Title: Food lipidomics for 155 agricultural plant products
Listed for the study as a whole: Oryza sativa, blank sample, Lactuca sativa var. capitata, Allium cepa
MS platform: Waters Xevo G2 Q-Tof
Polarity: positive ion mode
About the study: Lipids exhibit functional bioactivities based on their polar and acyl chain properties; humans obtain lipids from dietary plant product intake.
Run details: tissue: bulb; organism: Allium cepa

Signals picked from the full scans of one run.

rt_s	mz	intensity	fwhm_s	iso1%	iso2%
457	870.752	9.1e2	3	-	-
457	688.483	7.7e2	3	-	-
457	917.785	5.5e2	3	-	-
457	338.335	3.9e2	3	-	-
457	691.497	2.3e2	3	-	-
458	1093.871	6.9e2	3	-	-
458	171.152	4.6e2	4	-	-
458	873.700	3.1e2	2	-	-
458	710.467	2.9e2	1	-	-
458	1120.897	2.4e2	2	-	-
458	782.562	6.3e2	2	-	-
458	892.737	2.8e2	2	-	-
458	880.748	3.3e2	3	-	-
459	1135.943	6.1e2	6	-	-
459	755.704	2.5e2	2	-	-
459	793.708	3.3e2	2	-	-
460	922.786	8.9e2	3	-	-
460	167.033	5.3e2	4	-	-
460	1056.319	4.8e2	5	-	-
460	118.087	4.2e2	2	-	-
460	910.754	2.7e2	4	-	-
461	1054.302	9.4e2	5	-	-
461	1056.298	9.4e2	6	-	-
461	909.767	7.8e2	8	-	-
461	1093.921	5.4e2	4	-	-
461	982.795	5.1e2	6	-	-
461	965.796	5.0e2	6	42	-
461	1024.827	4.7e2	7	-	-
461	1141.888	3.7e2	4	-	-
461	950.785	7.8e2	5	-	-
461	130.051	2.9e2	2	-	-
461	952.777	2.7e2	4	-	-
462	1106.928	7.6e2	5	45	-
462	898.758	6.1e2	6	-	-
462	968.788	6.0e2	6	41	-
462	938.786	5.9e2	6	54	-
462	895.608	5.2e2	3	-	-
462	241.208	3.2e2	4	-	-
462	1024.881	5.1e2	5	-	-
462	982.817	4.5e2	6	-	-
